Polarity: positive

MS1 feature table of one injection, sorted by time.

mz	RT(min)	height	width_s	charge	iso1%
231.907	11.41	4.7e3	2	-	-
261.898	11.41	4.3e3	3	-	-
248.897	11.42	3.9e3	3	-	-
279.907	11.43	4.3e3	11	-	-
261.895	11.43	4.2e3	3	-	-
247.894	11.45	3.9e3	7	-	-
241.979	11.45	3.6e3	4	-	-
237.074	11.46	4.8e3	3	-	-
257.979	11.46	5.6e3	7	-	-
218.974	11.47	4.4e3	6	-	-
261.898	11.48	4.1e3	3	-	-
362.886	11.50	2.9e4	3	-	-
77.036	11.50	2.0e4	2	-	-
198.937	11.50	1.7e4	2	-	-
188.918	11.50	1.7e4	2	-	-
350.834	11.50	1.2e4	2	-	-
231.907	11.50	1.2e4	11	-	-
258.888	11.50	1.0e4	1	-	-
498.794	11.50	8.3e3	3	-	-
229.141	11.50	5.0e3	14	-	-
427.996	11.50	4.2e3	2	-	-
236.939	11.51	8.7e3	12	-	-
126.990	11.51	4.7e3	22	-	-
260.922	11.55	4.2e3	7	-	-
237.074	11.55	4.4e3	4	-	-
144.999	11.56	3.9e3	3	-	-
218.974	11.57	4.5e3	2	-	-
219.896	11.57	4.8e3	5	-	-
260.925	11.57	4.5e3	6	-	-
220.169	11.59	4.3e3	2	-	-
239.966	11.60	3.7e3	3	-	-
290.945	11.61	6.6e3	34	-	-
236.942	11.62	7.3e3	3	-	-
272.933	11.63	4.8e3	4	-	-
279.907	11.63	4.2e3	3	-	-
230.889	11.64	1.1e4	14	-	-
279.096	11.64	4.9e3	2	-	-
165.047	11.65	6.9e3	43	-	-
219.896	11.65	4.3e3	6	-	-
255.010	11.66	3.9e3	3	-	-
257.975	11.67	6.1e3	17	-	-
273.955	11.68	1.5e4	7	-	-
279.910	11.68	4.1e3	3	-	-
165.044	11.70	6.8e3	2	-	-
219.899	11.70	4.2e3	6	-	-
156.041	11.70	6.5e3	25	-	-
218.974	11.71	3.9e3	8	-	-
255.006	11.73	3.7e3	5	-	-
185.561	11.73	3.6e3	14	-	-
271.916	11.73	8.1e3	4	-	-
272.933	11.73	4.4e3	9	-	-
261.898	11.75	3.7e3	6	-	-
236.942	11.77	6.6e3	2	-	-
237.074	11.77	5.4e3	9	-	-
130.016	11.77	4.2e3	28	-	-
273.951	11.78	1.3e4	3	-	-
218.977	11.79	3.9e3	3	-	-
232.927	11.82	6.1e3	11	-	-
219.896	11.82	4.0e3	7	-	-
220.169	11.82	5.0e3	2	-	-
290.945	11.86	7.4e3	13	-	-
271.916	11.87	7.3e3	4	-	-
257.975	11.87	6.4e3	15	-	-
145.002	11.89	4.4e3	26	-	-
272.933	11.89	4.2e3	4	-	-
236.939	11.90	5.9e3	2	-	-
241.976	11.90	3.8e3	4	-	-
220.166	11.91	4.6e3	8	-	-
219.899	11.91	3.7e3	3	-	-
231.907	11.92	5.4e3	4	-	-
216.086	11.96	3.6e3	3	-	-
